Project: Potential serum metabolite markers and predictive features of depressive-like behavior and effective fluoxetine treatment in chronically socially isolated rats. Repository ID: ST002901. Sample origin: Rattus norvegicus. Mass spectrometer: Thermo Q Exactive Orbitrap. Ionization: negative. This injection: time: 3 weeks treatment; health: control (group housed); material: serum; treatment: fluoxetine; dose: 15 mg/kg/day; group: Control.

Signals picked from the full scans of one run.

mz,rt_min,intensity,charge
284.969,3.52,4.8e5,-
112.987,3.52,4.7e5,-
181.051,3.52,4.6e5,-
130.052,3.52,4.3e5,-
75.009,3.52,4.2e5,-
345.155,3.52,4.1e5,-
160.062,3.52,4.0e5,-
199.073,3.52,4.0e5,-
134.050,3.52,3.8e5,-
117.057,3.52,3.8e5,-
496.274,3.52,3.7e5,1
164.052,3.52,3.7e5,1
203.057,3.52,3.6e5,-
116.930,3.52,3.6e5,-
131.036,3.52,3.3e5,-
182.047,3.52,3.1e5,-
101.025,3.52,3.1e5,-
415.161,3.52,3.0e5,-
265.147,3.52,3.0e5,-
201.023,3.52,3.0e5,-
72.993,3.52,2.9e5,-
510.253,3.52,2.9e5,-
498.289,3.52,2.7e5,-
347.171,3.52,2.6e5,-
165.024,3.52,2.6e5,-
113.026,3.52,2.5e5,-
308.077,3.52,2.5e5,-
118.024,3.52,2.4e5,-
401.181,3.52,2.3e5,-
311.168,3.52,2.3e5,-
255.992,3.52,2.3e5,-
205.072,3.52,2.3e5,-
83.025,3.52,2.2e5,-
325.184,3.52,2.2e5,-
131.073,3.52,2.2e5,-
512.268,3.52,2.1e5,-
142.052,3.52,2.0e5,-
341.124,3.52,1.9e5,-
108.023,3.52,1.8e5,-
159.067,3.52,1.7e5,-
270.008,3.52,1.7e5,-
149.047,3.52,1.6e5,-
154.016,3.52,1.6e5,-
151.041,3.52,1.6e5,-
66.010,3.52,1.5e5,-
339.200,3.52,1.5e5,-
688.936,3.52,1.5e5,-
105.020,3.52,1.5e5,-
425.182,3.52,1.4e5,-
191.057,3.52,1.3e5,-
412.117,3.52,1.2e5,-
216.948,3.52,1.2e5,-
303.108,3.52,1.1e5,-
157.015,3.52,1.1e5,-
387.166,3.52,1.1e5,-
361.150,3.52,1.0e5,-
153.020,3.52,1.0e5,-
135.030,3.52,9.8e4,-
143.036,3.52,9.7e4,-
158.083,3.52,9.4e4,-
417.176,3.52,9.3e4,-
363.166,3.52,8.8e4,-
173.083,3.52,8.4e4,-
177.041,3.52,8.1e4,-
162.983,3.52,7.6e4,-
155.875,3.52,7.1e4,-
165.020,3.52,6.9e4,-
198.023,3.52,6.9e4,-
336.149,3.52,5.7e4,-
69.009,3.52,4.3e4,-
86.000,3.57,4.7e5,-
122.977,3.57,4.5e5,-
181.073,3.57,4.5e5,-
91.004,3.57,4.3e5,-
79.957,3.57,3.8e5,-
118.905,3.57,3.2e5,-
171.984,3.57,2.5e5,-
100.935,3.57,2.5e5,-
163.062,3.57,2.1e5,-
79.958,3.57,1.5e5,-
297.145,3.57,1.5e5,-
63.992,3.57,1.5e5,-
96.010,3.57,1.4e5,-
309.174,3.57,1.3e5,-
246.008,3.57,1.2e5,-
130.931,3.57,1.0e5,-
144.925,3.57,9.5e4,-
140.987,3.57,8.4e4,-
183.006,3.57,7.8e4,-
135.046,3.57,6.3e4,-
407.029,3.63,5.0e5,-
230.022,3.63,2.3e5,-
89.047,3.63,1.4e5,-
287.058,3.68,4.9e5,1
134.896,3.68,3.8e5,-
286.062,3.68,1.3e5,-
136.893,3.68,9.3e4,-
120.902,3.68,9.1e4,-
243.968,3.68,8.1e4,-
160.992,3.74,1.7e5,-
188.951,3.74,7.3e4,-
317.068,3.74,5.0e4,-
126.021,3.74,1.8e4,-
185.023,3.79,2.0e5,-
116.037,3.79,1.4e5,-
181.019,3.79,1.4e5,-
74.025,3.79,8.0e4,-
301.959,3.79,7.5e4,-
190.019,3.79,7.1e4,1
187.020,3.79,7.0e4,-
197.809,3.79,5.7e4,-
239.078,3.79,5.6e4,-
307.140,3.79,4.9e4,-
98.026,3.79,4.0e4,-
84.046,3.79,3.1e4,-
259.130,3.79,2.2e4,-
384.097,3.79,2.1e4,-
112.042,3.79,1.5e4,-
147.044,3.79,1.3e4,-
209.042,3.85,4.3e5,1
230.013,3.85,2.8e5,1
132.869,3.85,1.5e5,-
144.068,3.85,1.3e5,-
257.078,3.85,9.8e4,-
212.042,3.85,8.7e4,-
306.102,3.85,6.1e4,-
251.052,3.85,4.4e4,-
170.047,3.85,3.0e4,-
190.073,3.85,2.5e4,-
157.873,3.85,2.2e4,-
260.023,3.85,2.1e4,-
200.062,3.85,1.7e4,-
292.086,3.85,1.5e4,-
89.028,3.90,3.2e5,-
244.064,3.90,2.7e5,1
203.998,3.90,2.1e5,1
277.074,3.90,1.2e5,-
279.027,3.90,8.6e4,-
243.067,3.90,6.7e4,-
248.922,3.90,6.6e4,-
320.073,3.90,5.7e4,-
89.034,3.90,5.3e4,-
274.074,3.90,5.3e4,-
150.036,3.90,5.2e4,-
233.013,3.90,5.1e4,-
214.881,3.90,4.6e4,-
297.061,3.90,4.3e4,-
276.077,3.90,3.7e4,-
150.057,3.90,2.8e4,-
163.909,3.90,2.5e4,-
122.896,3.90,2.3e4,-
304.085,3.90,2.2e4,-
439.225,3.90,2.0e4,-
314.991,3.90,1.8e4,-
480.172,3.90,1.8e4,-
158.047,3.90,1.8e4,-
114.026,3.90,1.6e4,-
111.021,3.90,1.6e4,-
259.063,3.90,1.1e4,-
159.031,3.90,8.9e3,-
146.967,3.95,5.5e5,-
194.043,3.95,5.0e5,-
265.068,3.95,4.1e5,-
216.057,3.95,2.5e5,-
246.067,3.95,2.0e5,-
347.085,3.95,1.8e5,-
202.073,3.95,9.5e4,-
85.030,3.95,8.1e4,-
408.151,3.95,6.7e4,-
248.078,3.95,6.2e4,-
204.088,3.95,6.0e4,-
284.089,3.95,5.6e4,-
307.084,3.95,4.6e4,-
124.985,3.95,3.6e4,-
275.058,3.95,3.5e4,-
372.177,3.95,3.4e4,-
261.079,3.95,3.2e4,-
321.101,3.95,3.2e4,-
173.027,3.95,3.0e4,-
466.193,3.95,2.8e4,-
360.057,3.95,2.5e4,-
464.177,3.95,2.4e4,-
300.089,3.95,2.4e4,-
231.068,3.95,2.3e4,-
167.024,3.95,2.1e4,-
251.004,3.95,2.0e4,-
226.057,3.95,1.8e4,-
119.051,3.95,1.3e4,-
245.047,4.00,1.8e5,1
233.084,4.00,1.5e5,-
242.997,4.00,7.2e4,-
286.141,4.00,6.0e4,-
333.064,4.00,4.5e4,-
305.068,4.00,4.3e4,-
358.078,4.00,3.0e4,1
137.037,4.00,2.9e4,-
162.941,4.00,2.8e4,-
114.021,4.00,2.7e4,-
319.084,4.00,1.8e4,-
304.074,4.00,1.8e4,-
94.005,4.00,1.6e4,-
185.119,4.00,1.6e4,-
121.006,4.00,1.5e4,-
129.977,4.00,1.2e4,-
260.082,4.00,1.2e4,-
110.001,4.00,1.1e4,-
239.998,4.06,3.2e5,1
61.990,4.06,1.7e5,-
62.985,4.06,1.2e5,-
260.002,4.06,1.0e5,-
181.996,4.06,9.6e4,-
160.041,4.06,7.5e4,-
161.915,4.06,6.2e4,-
378.032,4.06,5.6e4,-
295.082,4.06,3.9e4,-
277.056,4.06,3.3e4,-
419.257,4.06,3.2e4,-
250.075,4.06,3.1e4,-
175.016,4.06,3.0e4,-
278.999,4.06,2.6e4,-
303.053,4.06,2.6e4,-
175.033,4.06,2.4e4,-
180.013,4.06,2.3e4,-
468.208,4.06,2.3e4,-
392.063,4.06,2.1e4,-
69.035,4.06,1.9e4,-
291.089,4.06,1.8e4,-
275.016,4.06,1.6e4,-
160.936,4.06,1.6e4,-
130.088,4.06,1.0e4,-
103.041,4.11,4.6e5,-
157.015,4.11,1.8e5,-
255.018,4.11,9.0e4,-
346.078,4.11,6.2e4,-
296.980,4.11,5.4e4,-
370.081,4.11,4.6e4,-
583.267,4.11,3.3e4,-
389.106,4.11,3.3e4,-
225.044,4.11,3.2e4,-
225.008,4.11,2.9e4,-
222.992,4.11,2.7e4,-
693.347,4.11,2.6e4,-
341.081,4.11,2.1e4,-
373.039,4.11,2.0e4,-
162.021,4.11,1.8e4,-
333.028,4.11,1.5e4,-
130.024,4.11,1.3e4,-
301.002,4.11,1.2e4,-
241.977,4.17,3.2e5,1
220.047,4.17,1.3e5,-
273.042,4.17,1.2e5,1
272.046,4.17,2.8e4,-
226.022,4.17,2.6e4,-
161.027,4.17,2.0e4,-
415.225,4.17,1.7e4,-
173.046,4.17,1.0e4,-
114.029,4.17,8.6e3,-
175.062,4.17,8.6e3,-
142.052,4.22,2.8e5,1
283.082,4.22,1.6e5,-
90.031,4.22,3.3e4,-
151.008,4.22,3.0e4,-
380.175,4.22,2.5e4,-
194.998,4.22,1.7e4,-
172.062,4.22,1.6e4,-
378.159,4.22,1.2e4,-
215.068,4.22,1.1e4,-
512.268,4.27,2.6e5,1
179.036,4.27,1.9e5,1
135.046,4.27,1.9e5,1
185.023,4.27,1.1e5,-
157.015,4.27,9.8e4,-
303.072,4.27,7.6e4,-
351.057,4.27,6.4e4,-
758.289,4.27,4.4e4,-
391.225,4.27,3.7e4,-
187.020,4.27,3.2e4,-
322.133,4.27,2.5e4,-
857.519,4.27,1.6e4,-
674.322,4.27,1.4e4,-
197.007,4.27,1.4e4,-
116.922,4.27,1.2e4,-
129.057,4.33,3.4e5,-
89.003,4.33,7.9e4,-
405.213,4.33,5.4e4,-
186.042,4.33,3.3e4,-
398.101,4.33,3.0e4,-
218.997,4.33,2.8e4,-
173.987,4.33,2.2e4,-
100.041,4.33,1.9e4,-
343.140,4.33,1.9e4,-
346.159,4.33,1.8e4,-
119.948,4.33,1.4e4,-
269.947,4.33,1.3e4,-
417.176,4.33,1.3e4,-
103.041,4.39,3.1e5,-
145.078,4.39,1.2e5,-
155.003,4.39,5.9e4,-
251.086,4.39,4.2e4,-
377.145,4.39,3.9e4,-
231.099,4.39,3.7e4,-
140.011,4.39,3.0e4,-
733.282,4.39,2.4e4,-
716.279,4.39,2.3e4,-
87.007,4.39,1.8e4,-
245.114,4.39,1.7e4,-
410.016,4.39,1.5e4,-
75.009,4.44,1.4e5,-
390.068,4.44,1.3e5,-
503.104,4.44,6.0e4,-
297.119,4.44,3.5e4,-
269.961,4.44,2.8e4,-
166.052,4.44,1.7e4,-
236.057,4.44,1.4e4,-
227.998,4.50,2.8e5,1
86.000,4.50,2.7e5,-
176.057,4.50,1.6e5,-
711.300,4.50,9.9e4,1
335.135,4.50,7.7e4,1
151.041,4.50,5.7e4,-
363.049,4.50,4.4e4,-
429.991,4.50,3.8e4,-
246.008,4.50,3.7e4,-
138.032,4.50,3.5e4,-
233.048,4.50,3.1e4,-
742.305,4.50,2.5e4,-
164.892,4.50,1.5e4,-
82.030,4.50,1.3e4,-
91.004,4.55,3.7e5,-
134.896,4.55,3.7e5,-
203.038,4.55,3.2e5,1
496.274,4.55,1.9e5,1
136.893,4.55,9.5e4,-
197.809,4.55,8.8e4,-
202.041,4.55,7.6e4,-
239.077,4.55,7.5e4,-
195.811,4.55,7.3e4,-
548.144,4.55,6.7e4,-
240.979,4.55,5.6e4,-
229.049,4.55,5.1e4,-
209.067,4.55,5.0e4,-
199.806,4.55,4.8e4,-
441.007,4.55,4.4e4,-
618.223,4.55,4.1e4,-
93.010,4.55,3.9e4,-
199.039,4.55,3.7e4,-
180.880,4.55,3.5e4,-
225.985,4.55,3.1e4,-
125.930,4.55,2.9e4,-
276.018,4.55,2.6e4,-
590.155,4.55,2.5e4,-
498.102,4.55,2.4e4,-
79.956,4.61,2.3e5,-
211.986,4.61,1.2e5,-
160.843,4.61,1.1e5,-
399.050,4.61,9.4e4,1
178.881,4.61,9.3e4,-
188.951,4.61,7.8e4,-
79.955,4.61,7.3e4,-
211.919,4.61,7.1e4,-
219.032,4.61,5.0e4,-
360.039,4.61,4.1e4,-
279.989,4.61,4.0e4,-
718.520,4.61,3.9e4,-
409.023,4.61,3.7e4,-
389.066,4.61,2.7e4,-
466.044,4.61,2.7e4,-
89.009,4.61,1.4e4,-
132.047,4.66,5.3e5,-
211.989,4.66,2.9e5,-
80.966,4.66,1.2e5,-
162.840,4.66,1.2e5,-
196.008,4.66,3.2e4,-
187.862,4.66,2.0e4,-
132.901,4.66,1.9e4,-
79.957,4.72,3.4e5,-
388.034,4.72,3.4e5,1
79.957,4.72,2.8e5,-
638.022,4.72,2.3e5,1
345.055,4.72,1.3e5,-
74.678,4.72,1.1e5,-
327.044,4.72,7.9e4,-
445.002,4.72,6.6e4,-
108.047,4.72,6.3e4,-
885.085,4.72,6.2e4,-
89.003,4.72,6.1e4,-
504.968,4.72,5.0e4,-
152.036,4.72,4.9e4,-
210.994,4.72,2.4e4,-
131.039,4.72,2.4e4,-
115.016,4.72,2.4e4,-
80.964,4.72,2.4e4,-
74.789,4.72,2.0e4,-
521.995,4.72,1.9e4,-
212.011,4.77,4.6e5,-
563.055,4.77,3.0e5,1
229.976,4.77,1.7e5,-
137.037,4.77,1.2e5,-
709.284,4.77,6.6e4,1
677.030,4.77,5.2e4,-
